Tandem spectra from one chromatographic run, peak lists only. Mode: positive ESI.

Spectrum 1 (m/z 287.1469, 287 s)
INTENSE, >20%: 113.059, 240.231, 285.289 | MODERATE, 5-20%: 93.072, 99.043, 113.110, 119.077, 121.047, 127.078, 130.943, 151.115, 153.132, 157.070, 178.129, 189.110, 214.083, 240.199, 241.233, 252.212, 259.110, 269.168, 285.100

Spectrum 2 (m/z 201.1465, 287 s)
INTENSE, >20%: 109.100, 143.066, 167.107, 168.074, 172.209, 173.088, 173.116 | MODERATE, 5-20%: 197.007

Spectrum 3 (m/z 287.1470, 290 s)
INTENSE, >20%: 113.060, 113.093, 240.231 | MODERATE, 5-20%: 83.051, 88.076, 109.101, 112.989, 113.127, 130.056, 148.129, 161.135, 195.139, 204.086, 207.101, 209.121, 209.184, 217.042, 236.206, 240.147, 242.247, 258.152, 275.165

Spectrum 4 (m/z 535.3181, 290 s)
INTENSE, >20%: 111.079, 139.052, 153.048, 163.115, 171.097, 177.072, 179.100, 193.122, 226.058, 234.096, 241.092, 259.155, 291.159, 316.287, 320.915, 335.219, 337.236, 445.263, 455.274, 459.268, 533.304, 535.319

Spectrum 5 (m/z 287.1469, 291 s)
INTENSE, >20%: 113.059, 235.204 | MODERATE, 5-20%: 94.073, 114.048, 114.063, 135.105, 137.096, 179.156, 191.181, 211.208, 240.228, 250.196, 252.144, 261.059, 267.193, 268.196, 268.229, 268.284, 271.126, 271.165, 271.228, 285.320

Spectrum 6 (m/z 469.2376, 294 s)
INTENSE, >20%: 469.243 | MODERATE, 5-20%: 136.114, 139.076, 141.089, 167.106, 183.099, 187.150, 195.145, 214.261, 217.160, 267.117, 275.129, 307.191, 324.149, 351.142, 351.183, 409.289, 415.282, 433.372, 435.281, 449.180, 467.271

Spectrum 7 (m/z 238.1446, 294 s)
INTENSE, >20%: 93.068, 105.070, 111.114, 121.067, 121.100, 123.120, 141.094, 149.125, 163.075, 164.081, 165.059, 165.126, 176.855, 184.084, 192.141, 193.133, 193.192, 194.158, 211.212, 219.051, 219.104, 221.189

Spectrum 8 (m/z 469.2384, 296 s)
INTENSE, >20%: 222.174, 233.181, 253.103, 261.108, 421.209, 467.264, 469.240 | MODERATE, 5-20%: 95.088, 99.045, 99.075, 121.093, 123.080, 123.118, 125.095, 163.113, 171.111, 189.120, 213.111, 243.141, 279.164, 309.170, 447.182

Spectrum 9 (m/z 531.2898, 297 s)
INTENSE, >20%: 133.112, 143.097, 177.059, 187.076, 189.125, 199.108, 230.246, 233.095, 247.165, 277.064, 277.140, 295.144, 334.101, 335.176, 376.230, 415.236, 477.320, 511.329, 513.269, 522.253, 529.359, 531.285

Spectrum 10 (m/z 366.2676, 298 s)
INTENSE, >20%: 110.071, 156.076, 212.129, 348.251, 366.273 | MODERATE, 5-20%: 93.071, 99.045, 117.055, 125.099, 131.078, 133.099, 147.079, 171.118, 187.160, 189.088, 230.133, 241.234, 281.179, 291.215, 301.069, 343.101, 349.250

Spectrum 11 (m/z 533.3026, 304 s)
INTENSE, >20%: 83.080, 95.084, 117.066, 143.104, 169.100, 233.168, 267.157, 268.157, 307.160, 311.171, 311.215, 349.167, 417.268, 517.347, 533.307 | MODERATE, 5-20%: 125.095, 253.182, 283.155, 329.209, 343.215, 348.226, 435.278

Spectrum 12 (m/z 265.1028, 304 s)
INTENSE, >20%: 265.104 | MODERATE, 5-20%: 92.085, 121.100, 136.077, 139.146, 171.095, 177.099, 183.096, 193.160, 197.046, 201.143, 231.056, 243.084, 247.150 | FAINT, <5%: 249.148

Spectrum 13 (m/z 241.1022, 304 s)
INTENSE, >20%: 99.029, 129.068, 163.075, 165.166, 177.125, 207.173, 220.077, 241.105 | MODERATE, 5-20%: 113.051, 119.083, 167.109, 213.993, 223.181 | FAINT, <5%: 138.063

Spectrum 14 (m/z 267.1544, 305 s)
INTENSE, >20%: 99.079, 123.080, 141.127, 149.088, 155.107, 240.147, 249.183, 251.095, 251.161, 251.200, 267.155 | MODERATE, 5-20%: 121.067, 167.109, 224.149, 231.168, 249.144, 250.152, 252.175

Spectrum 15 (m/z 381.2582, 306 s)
INTENSE, >20%: 107.084, 114.092, 119.092, 143.123, 169.095, 179.065, 183.082, 196.100, 211.075, 212.768, 219.274, 251.195, 267.147, 281.233, 282.152, 291.202, 341.134, 344.251, 350.119, 365.238, 367.196, 379.215

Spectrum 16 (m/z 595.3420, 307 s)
INTENSE, >20%: 352.221, 360.166, 397.656, 417.285, 595.345 | MODERATE, 5-20%: 111.088, 159.113, 183.101, 189.138, 211.156, 216.031, 227.127, 230.146, 235.087, 259.132, 263.106, 311.158, 315.154, 343.160, 399.234, 399.274, 437.256

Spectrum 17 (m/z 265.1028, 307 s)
INTENSE, >20%: 141.126, 265.105 | MODERATE, 5-20%: 107.047, 113.059, 149.093, 191.109, 207.098, 229.150, 241.132, 249.154, 258.924

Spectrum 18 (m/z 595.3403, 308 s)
INTENSE, >20%: 227.123, 313.171, 351.212, 407.233, 409.257, 593.345, 595.344 | MODERATE, 5-20%: 125.081, 133.106, 143.104, 165.054, 211.103, 221.113, 249.161, 293.206, 336.170, 337.104, 387.242, 393.186, 404.845, 409.211, 581.219

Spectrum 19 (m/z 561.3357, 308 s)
INTENSE, >20%: 148.078, 155.127, 161.094, 207.138, 217.127, 227.140, 245.137, 253.087, 261.156, 261.188, 266.178, 277.194, 317.071, 323.199, 332.154, 352.124, 380.717, 388.238, 418.282, 480.236, 505.307, 561.331

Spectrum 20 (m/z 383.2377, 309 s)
INTENSE, >20%: 156.084, 183.096, 368.251, 380.256, 381.256, 383.241 | MODERATE, 5-20%: 97.028, 97.130, 110.071, 132.086, 141.094, 151.079, 157.083, 165.123, 185.061, 185.134, 193.120, 273.194, 317.210, 349.201, 366.207, 381.201

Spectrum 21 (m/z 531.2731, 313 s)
INTENSE, >20%: 119.085, 189.110, 193.091, 197.096, 203.105, 217.159, 221.112, 225.122, 239.181, 254.152, 270.149, 342.153, 347.155, 360.207, 385.256, 412.236, 460.313, 497.347, 501.259, 522.829, 529.316, 529.356

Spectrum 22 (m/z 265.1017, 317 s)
INTENSE, >20%: 114.063, 265.103 | MODERATE, 5-20%: 95.086, 113.110, 133.094, 137.136, 145.088, 149.117, 155.137, 181.061, 218.184, 219.156, 220.133, 249.143, 257.190, 263.158, 263.203 | FAINT, <5%: 152.072

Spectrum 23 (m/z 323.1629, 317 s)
INTENSE, >20%: 321.203, 323.164 | MODERATE, 5-20%: 137.087, 137.103, 147.086, 151.073, 161.046, 176.081, 177.091, 185.101, 189.087, 203.080, 204.134, 206.079, 219.103, 225.147, 229.114, 229.156, 243.098, 247.134, 275.188, 307.201

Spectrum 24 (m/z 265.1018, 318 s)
INTENSE, >20%: 113.063, 152.072, 177.125, 207.181, 221.868, 249.217, 265.104 | MODERATE, 5-20%: 159.116, 182.972, 187.935, 203.145, 205.191, 220.222, 231.214, 236.194, 249.151, 251.287, 259.248

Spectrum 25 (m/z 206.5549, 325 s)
INTENSE, >20%: 105.009, 105.034, 105.052, 106.040, 160.990, 177.038, 195.048, 197.014, 200.988, 201.991 | MODERATE, 5-20%: 179.004

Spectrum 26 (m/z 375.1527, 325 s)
INTENSE, >20%: 149.060 | MODERATE, 5-20%: 105.034, 149.115, 150.063, 165.089, 201.148, 273.078, 339.257 | FAINT, <5%: 99.045, 137.098, 147.074, 149.093, 255.176, 267.085, 356.288

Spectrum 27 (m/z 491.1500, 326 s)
INTENSE, >20%: 334.096, 475.099 | MODERATE, 5-20%: 105.034, 149.062, 150.061, 160.989, 161.099, 197.012, 335.100, 335.173, 342.081, 371.084, 389.093, 457.239, 489.275 | FAINT, <5%: 126.090, 173.099, 199.111, 249.035, 268.059, 285.067, 373.697

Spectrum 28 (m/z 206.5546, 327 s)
INTENSE, >20%: 105.033, 106.040, 197.012 | MODERATE, 5-20%: 107.033, 160.978, 160.983, 162.995, 178.999, 189.168, 195.052, 203.108, 204.057

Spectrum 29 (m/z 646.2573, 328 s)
INTENSE, >20%: 149.060, 150.060, 159.102, 283.199, 315.121, 329.172, 332.147, 332.193, 333.201, 335.222, 337.104 | MODERATE, 5-20%: 109.053, 125.056, 165.089, 231.138, 269.152, 315.084, 333.151, 338.109, 589.332, 625.420, 644.394

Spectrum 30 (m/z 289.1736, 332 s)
INTENSE, >20%: 93.070, 95.088, 97.024, 99.079, 113.061, 115.067, 149.057, 155.105, 169.160, 179.180, 185.128, 207.130, 245.145, 253.197, 254.222, 261.137, 271.216, 272.150, 289.174 | MODERATE, 5-20%: 97.100, 199.162, 254.247

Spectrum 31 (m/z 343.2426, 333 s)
INTENSE, >20%: 341.232, 343.244 | MODERATE, 5-20%: 91.058, 109.063, 135.117, 163.077, 164.088, 169.092, 171.105, 189.113, 190.961, 203.162, 205.194, 219.207, 219.227, 231.117, 249.186, 295.161, 295.240, 323.263, 324.224, 341.131

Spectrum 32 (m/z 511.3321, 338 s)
INTENSE, >20%: 99.049, 167.130, 171.118, 177.125, 179.143, 227.141, 253.128, 265.109, 267.161, 268.141, 268.167, 269.213, 293.184, 370.144, 377.189, 429.281, 511.339 | MODERATE, 5-20%: 83.086, 97.065, 160.125, 259.117, 328.173

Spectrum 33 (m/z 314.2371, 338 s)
INTENSE, >20%: 91.054, 98.980, 99.083, 105.030, 106.034, 149.034, 149.058, 167.106, 171.095, 173.133, 183.134, 189.083, 194.186, 195.178, 223.176, 242.110, 251.199, 261.224, 263.207, 277.247, 283.345, 314.238

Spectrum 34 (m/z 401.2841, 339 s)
INTENSE, >20%: 401.287 | MODERATE, 5-20%: 150.065, 153.090, 174.133, 191.032, 191.098, 192.110, 202.014, 209.118, 277.174, 281.050, 293.146, 296.291, 315.183, 355.176, 357.149, 366.304, 367.330, 380.460, 387.140, 399.294, 399.346

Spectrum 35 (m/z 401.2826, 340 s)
INTENSE, >20%: 401.285 | MODERATE, 5-20%: 85.067, 129.129, 171.108, 175.062, 177.115, 188.080, 198.110, 201.149, 211.148, 266.130, 284.133, 286.023, 300.178, 307.182, 309.209, 325.157, 343.124, 367.236, 381.184, 383.158, 395.781

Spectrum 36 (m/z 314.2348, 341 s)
INTENSE, >20%: 95.094, 111.120, 115.076, 141.139, 144.088, 149.060, 155.142, 175.170, 194.120, 264.152, 267.213, 277.212, 279.054, 295.229, 297.248 | MODERATE, 5-20%: 111.141, 175.135, 183.172, 261.205, 268.265, 295.076, 295.138

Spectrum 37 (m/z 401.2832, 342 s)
INTENSE, >20%: 401.288 | MODERATE, 5-20%: 137.027, 155.105, 182.106, 211.122, 235.146, 238.109, 247.176, 281.247, 305.230, 311.258, 341.128, 363.296, 366.110, 399.160, 399.327 | FAINT, <5%: 169.134, 199.152, 245.142, 339.288, 383.326, 398.134

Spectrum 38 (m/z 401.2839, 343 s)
INTENSE, >20%: 401.287 | MODERATE, 5-20%: 217.160, 219.130, 239.167, 259.204, 297.194, 321.155, 325.258, 347.239, 385.172, 399.251, 399.291, 399.415 | FAINT, <5%: 109.099, 175.115, 231.136, 247.041, 255.116, 259.098, 309.283, 311.085, 376.873

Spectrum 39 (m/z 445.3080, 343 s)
INTENSE, >20%: 445.314 | MODERATE, 5-20%: 99.081, 125.055, 141.065, 165.092, 166.919, 167.107, 197.069, 213.088, 219.054, 220.101, 233.077, 243.122, 285.199, 298.270, 313.214, 335.177, 370.249, 385.188, 397.225, 418.922, 443.263

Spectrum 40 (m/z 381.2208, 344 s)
INTENSE, >20%: 381.226 | MODERATE, 5-20%: 93.072, 97.064, 99.045, 123.122, 141.087, 151.113, 171.033, 189.146, 215.055, 263.097, 289.174, 301.200, 309.345, 347.224, 379.215, 379.240, 379.274, 379.305 | FAINT, <5%: 190.939, 243.171, 362.207

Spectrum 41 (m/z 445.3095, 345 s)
INTENSE, >20%: 109.066, 445.310 | MODERATE, 5-20%: 94.956, 95.088, 99.081, 125.097, 133.104, 139.092, 139.109, 143.107, 166.133, 189.108, 190.114, 205.131, 207.047, 209.109, 225.164, 248.094, 291.196, 317.237, 400.286, 427.266

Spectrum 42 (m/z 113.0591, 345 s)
INTENSE, >20%: 96.083, 113.059

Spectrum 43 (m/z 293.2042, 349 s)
INTENSE, >20%: 173.159, 293.206 | MODERATE, 5-20%: 99.045, 105.074, 109.096, 119.083, 129.054, 151.101, 151.118, 164.106, 193.122, 214.094, 216.025, 230.052, 235.121, 249.186, 257.241, 266.239, 270.094, 275.202, 277.206 | FAINT, <5%: 276.199

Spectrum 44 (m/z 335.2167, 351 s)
INTENSE, >20%: 191.103, 253.209, 289.184, 333.202, 335.215 | MODERATE, 5-20%: 89.060, 119.087, 120.087, 177.085, 183.047, 205.119, 217.147, 254.212, 263.064, 264.163, 275.134, 277.150, 277.209, 289.251, 290.180, 315.175, 316.201

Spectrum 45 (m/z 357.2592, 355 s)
INTENSE, >20%: 105.034, 163.075, 357.259 | MODERATE, 5-20%: 108.092, 117.068, 119.048, 163.042, 185.117, 213.081, 217.115, 227.119, 262.058, 271.228, 291.200, 319.223, 337.232, 339.243, 355.213 | FAINT, <5%: 122.101, 127.109, 217.138, 355.149

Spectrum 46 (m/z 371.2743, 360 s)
INTENSE, >20%: 371.278 | MODERATE, 5-20%: 124.992, 153.031, 180.050, 181.051, 209.129, 217.145, 227.057, 241.079, 258.152, 268.262, 277.220, 322.247, 327.182, 335.260, 339.271, 349.170, 353.175, 353.227, 354.306, 355.229, 369.235

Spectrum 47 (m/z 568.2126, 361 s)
INTENSE, >20%: 87.058, 121.093, 143.073, 143.106, 147.064, 149.060, 150.057, 154.087, 167.107, 173.090, 193.085, 223.130, 265.210, 281.139, 281.249, 312.177, 337.246, 341.097, 342.106, 550.382, 566.372, 566.468

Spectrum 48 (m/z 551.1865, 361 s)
INTENSE, >20%: 105.031, 129.119, 149.059, 149.087, 173.116, 189.110, 193.085, 194.093, 196.116, 207.106, 225.110, 265.158, 281.168, 295.160, 296.678, 299.259, 321.207, 429.284, 467.317, 548.341, 549.298, 549.342

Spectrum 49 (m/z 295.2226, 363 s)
INTENSE, >20%: 81.069, 107.085, 113.095, 121.086, 123.076, 175.109, 177.117, 179.141, 180.138, 243.211, 255.223, 261.217, 277.219, 279.246, 293.211, 295.222 | MODERATE, 5-20%: 95.085, 129.122, 151.110, 195.130, 209.155, 221.130

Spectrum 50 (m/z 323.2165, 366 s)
INTENSE, >20%: 93.074, 105.035, 123.122, 177.112, 209.181, 233.162, 239.062, 259.210, 276.167, 311.183, 323.219 | MODERATE, 5-20%: 125.099, 163.151, 207.173, 215.090, 216.136, 217.139, 305.278, 306.159, 306.260, 307.258, 321.230

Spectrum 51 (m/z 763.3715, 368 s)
INTENSE, >20%: 321.140, 341.265, 365.137, 421.228, 422.231 | MODERATE, 5-20%: 146.981, 169.084, 189.127, 221.044, 227.162, 245.136, 329.185, 357.220, 366.133, 419.185, 419.281, 421.187, 422.323, 437.135, 452.156, 587.187, 761.413

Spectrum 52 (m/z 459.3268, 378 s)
INTENSE, >20%: 459.328 | MODERATE, 5-20%: 95.088, 149.100, 195.125, 208.979, 213.131, 217.042, 255.102, 265.155, 363.310, 380.338, 417.223, 441.296 | FAINT, <5%: 133.094, 143.114, 191.156, 217.177, 221.044, 256.960, 275.138, 414.981, 437.352

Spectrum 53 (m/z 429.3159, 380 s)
INTENSE, >20%: 429.317 | MODERATE, 5-20%: 89.060, 123.115, 149.117, 149.138, 167.070, 177.114, 188.035, 203.056, 203.150, 269.184, 292.106, 307.263, 311.200, 319.261, 321.046, 375.291, 388.146, 410.323, 413.326, 427.219, 427.299

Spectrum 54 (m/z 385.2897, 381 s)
INTENSE, >20%: 383.270, 385.293 | MODERATE, 5-20%: 107.071, 110.105, 115.079, 122.107, 159.083, 179.139, 190.944, 203.102, 223.130, 247.202, 257.023, 291.120, 317.282, 325.202, 325.324, 339.256, 347.289, 351.144, 371.239, 383.211

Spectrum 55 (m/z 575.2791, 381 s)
INTENSE, >20%: 573.341, 573.379, 575.282 | MODERATE, 5-20%: 85.065, 117.068, 150.066, 177.109, 184.110, 221.278, 239.087, 242.082, 292.239, 320.290, 360.180, 361.243, 363.244, 427.309, 455.331, 495.326, 495.397, 531.260, 566.779

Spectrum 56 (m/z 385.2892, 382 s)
INTENSE, >20%: 251.202, 309.131, 339.357, 385.294 | MODERATE, 5-20%: 89.062, 124.125, 125.094, 139.074, 147.089, 149.061, 151.125, 159.078, 170.127, 193.122, 230.062, 233.110, 315.095, 347.268, 354.385, 355.210, 383.236, 383.276

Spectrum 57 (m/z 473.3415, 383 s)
INTENSE, >20%: 82.078, 91.054, 132.094, 167.112, 169.087, 175.117, 178.083, 181.064, 183.144, 193.172, 222.242, 225.104, 229.078, 238.170, 241.111, 299.161, 347.238, 370.198, 429.141, 450.240, 459.298, 471.303

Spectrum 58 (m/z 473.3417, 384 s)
INTENSE, >20%: 119.088, 133.087, 175.151, 191.101, 254.165, 307.164, 331.193, 331.233, 347.261, 473.347 | MODERATE, 5-20%: 99.045, 163.125, 171.116, 203.134, 223.051, 260.140, 301.176, 317.248, 317.294, 350.158, 373.235, 437.289

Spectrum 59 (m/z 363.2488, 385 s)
INTENSE, >20%: 363.252 | MODERATE, 5-20%: 83.081, 113.135, 120.078, 157.123, 163.984, 180.149, 181.046, 186.061, 195.124, 207.064, 242.049, 267.229, 281.190, 291.196, 301.162, 313.069, 320.224, 322.233, 324.289, 347.279, 354.936

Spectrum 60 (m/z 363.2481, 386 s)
INTENSE, >20%: 363.247 | MODERATE, 5-20%: 109.101, 133.080, 185.195, 187.108, 195.121, 224.137, 249.145, 249.217, 250.070, 263.200, 280.188, 282.008, 327.214, 327.304, 328.201, 329.118, 336.899, 348.315, 361.229, 361.267 | FAINT, <5%: 186.833

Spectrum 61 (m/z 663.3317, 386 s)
INTENSE, >20%: 663.335 | MODERATE, 5-20%: 371.774, 543.389, 583.437, 661.369, 661.444 | FAINT, <5%: 151.037, 265.103, 283.203, 363.254, 385.260, 399.290, 427.306, 429.276, 544.390, 550.981, 561.404, 563.412, 564.410, 583.378, 629.810, 656.868

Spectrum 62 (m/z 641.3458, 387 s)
INTENSE, >20%: 561.396, 562.399 | MODERATE, 5-20%: 97.065, 133.060, 173.130, 214.091, 229.147, 234.084, 293.197, 325.135, 359.290, 365.263, 410.280, 431.850, 435.292, 453.333, 465.752, 499.277, 559.441, 561.322, 564.407, 639.420

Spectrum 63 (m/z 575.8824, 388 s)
INTENSE, >20%: 87.043, 97.106, 117.094, 125.103, 133.090, 149.059, 163.076, 181.123, 187.113, 188.106, 191.139, 213.221, 221.106, 256.044, 261.117, 291.086, 337.114, 407.255, 495.399, 541.443, 564.922, 573.383

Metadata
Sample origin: Homo sapiens
Mass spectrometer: maXis
Preparation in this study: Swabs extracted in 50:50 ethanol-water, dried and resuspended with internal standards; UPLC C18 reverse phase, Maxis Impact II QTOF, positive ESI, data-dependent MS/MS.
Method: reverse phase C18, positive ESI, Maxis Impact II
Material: skin swab, upper back
Time: Week 3
Clinical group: healthy
Study: Lululemon clothes study
